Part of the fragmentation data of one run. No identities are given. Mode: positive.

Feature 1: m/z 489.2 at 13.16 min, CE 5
68.1   4879, 133.8   6532
207.0   8775, 230.9   3879
240.5   3879, 272.8   4899
313.3   3673, 316.1   9387
383.6   8370, 408.9   4694
416.6   4899, 471.4   4081
489.2   6121, 489.4   10000

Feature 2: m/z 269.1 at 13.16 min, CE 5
54.3   1073, 95.1   1274
150.0   818, 169.9   1407
205.7   916, 223.1   916
225.0   2421, 241.1   2043
241.1   1367, 242.1   2847
253.2   753, 269.1   5376
269.1   10000, 269.4   753

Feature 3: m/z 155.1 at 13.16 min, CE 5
109.7   3333, 127.1   6665
155.1   10000

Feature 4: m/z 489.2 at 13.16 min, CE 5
74.0   2749, 83.1   8335
94.9   2778, 284.7   4814
446.2   6665, 472.3   3704
489.2   10000, 489.3   4443

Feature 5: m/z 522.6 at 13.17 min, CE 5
54.4   2158, 60.2   1843
64.1   2338, 78.3   2023
92.1   3328, 141.6   2203
223.1   2292, 229.8   1798
343.3   3643, 432.7   2428
440.3   2068, 487.3   4136
510.0   1753, 522.6   10000

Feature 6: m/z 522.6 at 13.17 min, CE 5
68.0   1797, 76.4   5625
123.9   3516, 142.1   2332
222.5   3359, 228.2   2031
240.3   4297, 276.2   2109
293.6   2344, 339.8   3359
387.3   2578, 456.2   2578
479.7   2500, 522.6   10000

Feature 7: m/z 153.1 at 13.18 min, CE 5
56.6   4512, 59.3   3376
68.2   3625, 70.5   5254
77.4   10000, 79.4   4502
107.0   3999, 112.1   7500
114.4   4626, 115.6   4124
128.7   4502, 137.5   4736
147.9   5000, 153.1   6753

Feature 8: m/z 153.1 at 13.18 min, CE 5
72.1   6758, 112.1   5674
138.1   4055, 153.1   10000

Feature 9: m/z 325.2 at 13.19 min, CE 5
57.1   5693, 60.4   9819
67.2   5078, 70.3   5024
71.9   10000, 191.1   4922
208.9   5078, 230.7   6001
249.2   5845, 319.9   6309
325.1   6001, 325.2   5669
325.2   9971, 325.3   5693

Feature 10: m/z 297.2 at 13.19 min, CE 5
112.5   5479, 114.2   3691
138.1   3809, 149.0   2620
162.1   3333, 178.4   2262
188.1   7261, 197.7   4524
224.8   3213, 254.1   4880
285.4   9165, 297.1   10000
297.2   4761, 297.2   9165

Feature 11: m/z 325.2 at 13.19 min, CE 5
69.1   4133, 117.1   4348
187.1   4785, 213.1   5654
214.4   4133, 215.0   6304
216.8   9351, 227.7   5000
255.0   5874, 255.2   4565
259.5   10000, 263.2   4348
293.2   7178, 325.3   4785

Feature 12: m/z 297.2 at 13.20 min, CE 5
103.5   4250, 138.1   6499
190.1   10000, 206.1   3999
218.2   5249, 234.9   5752
243.1   6001, 251.3   6001
279.8   3999, 297.2   4751
297.2   7500, 297.2   4250
297.3   4751, 297.3   5498

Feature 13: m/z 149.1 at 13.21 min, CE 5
55.7   5229, 80.2   3604
80.6   3838, 82.1   4534
101.2   5000, 108.1   4651
110.1   10000, 110.1   4070
115.7   3838, 116.0   4768
120.6   3372, 122.1   4187
131.1   3489, 149.1   7314

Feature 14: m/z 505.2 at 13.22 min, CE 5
95.8   5151, 137.4   9697
146.1   6665, 174.3   5757
249.0   6665, 256.9   6060
324.2   4546, 329.9   5454
330.5   8486, 379.3   9697
421.0   10000, 464.8   8184
505.2   4849, 505.3   6665

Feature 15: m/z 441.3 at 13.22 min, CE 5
178.9   1210, 186.1   1975
186.4   1466, 202.7   1848
252.8   1593, 292.9   1975
293.5   10000, 296.5   1975
315.2   2039, 328.4   1530
341.0   1210, 441.1   1720
441.3   6245, 441.3   2039

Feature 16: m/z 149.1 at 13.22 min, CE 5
65.0   6274, 80.0   6665
84.1   5557, 109.1   7500
111.5   6113, 112.8   4167
121.0   4084, 149.1   10000

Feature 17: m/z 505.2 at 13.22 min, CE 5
124.7   10000, 157.6   5674
238.7   5137, 397.9   8379
488.3   3784, 494.9   6489
505.4   6758, 505.4   4324

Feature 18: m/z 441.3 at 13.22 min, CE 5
69.7   1498, 94.7   1698
147.1   2496, 179.6   1681
207.0   1598, 315.2   4094
340.5   1598, 387.2   1398
388.0   2496, 429.1   1897
441.2   4094, 441.3   2896
441.3   10000, 441.3   4880

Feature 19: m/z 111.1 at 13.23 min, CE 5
51.4   1869, 51.9   4485
53.6   1869, 54.8   3457
55.7   1848, 75.8   1963
81.2   4111, 91.4   2217
94.0   4299, 96.1   2410
97.9   1963, 99.0   2991
106.0   2242, 111.1   10000

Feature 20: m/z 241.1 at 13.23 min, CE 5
79.0   1716, 82.1   2130
149.2   1065, 157.6   1124
177.8   1124, 195.2   1301
207.7   1893, 213.0   3845
225.1   1420, 226.0   1065
241.1   10000, 241.1   2012
241.1   1124, 241.2   1420

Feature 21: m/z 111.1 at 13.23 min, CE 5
71.2   2382, 111.1   2893
111.1   2420, 111.1   10000

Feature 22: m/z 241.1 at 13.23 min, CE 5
90.4   1937, 140.0   753
143.1   1306, 171.0   676
203.1   946, 213.0   1982
213.5   1847, 214.0   1261
215.0   2522, 216.1   1396
225.0   762, 226.0   946
229.1   1982, 241.1   10000

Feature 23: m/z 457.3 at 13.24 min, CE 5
80.5   5947, 81.6   6963
91.0   5947, 128.4   6201
166.9   6836, 193.0   8228
193.8   5317, 273.7   6328
297.4   5444, 364.2   6328
367.8   4937, 396.6   5444
416.0   5947, 457.3   10000

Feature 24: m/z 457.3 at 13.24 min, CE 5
66.5   1438, 140.6   2500
197.0   2876, 231.8   1438
335.0   1500, 341.1   1937
351.4   1438, 426.5   3625
436.4   1687, 451.5   1375
457.3   10000, 457.3   2000
457.3   2563, 457.7   1750

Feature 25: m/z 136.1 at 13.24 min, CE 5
50.6   5288, 54.1   2644
63.4   3279, 67.8   5820
71.4   5186, 81.1   2856
86.9   2539, 92.5   3154
92.6   3069, 96.1   2524
99.0   8145, 103.7   4866
104.3   3044, 136.1   10000

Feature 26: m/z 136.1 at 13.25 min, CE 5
56.5   4583, 65.4   2084
80.6   1459, 82.4   1771
93.0   2161, 99.0   3542
99.6   5103, 107.2   4375
109.1   2084, 126.7   5522
128.2   3125, 136.1   10000
136.2   3333

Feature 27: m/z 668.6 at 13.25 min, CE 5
186.6   2255, 240.1   1753
298.4   1628, 347.4   1920
396.4   2798, 462.7   2129
494.1   3547, 510.0   2046
569.7   5884, 601.0   2129
630.1   3088, 649.7   2629
663.5   2505, 668.6   10000

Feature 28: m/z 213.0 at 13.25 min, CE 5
74.0   1536, 79.0   2942
83.1   2551, 93.5   2168
117.1   2788, 134.0   1781
136.1   1471, 136.3   1394
148.1   7280, 152.6   1471
162.1   3562, 184.0   3950
185.0   3259, 213.0   10000

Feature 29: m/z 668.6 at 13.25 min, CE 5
89.3   3452, 257.3   2661
283.3   2230, 284.3   2014
310.3   3022, 350.5   2590
386.6   2374, 412.1   2446
429.0   2949, 434.8   2374
464.1   2878, 573.4   3381
647.3   2230, 668.6   10000

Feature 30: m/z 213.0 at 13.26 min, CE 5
63.3   9927, 69.1   1035
97.1   3655, 124.1   1655
134.1   1931, 147.1   1724
148.1   1366, 157.1   1172
168.9   1172, 173.1   1310
175.0   1793, 175.1   3171
185.0   1035, 213.0   10000

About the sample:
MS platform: Waters SYNAPT G2-S
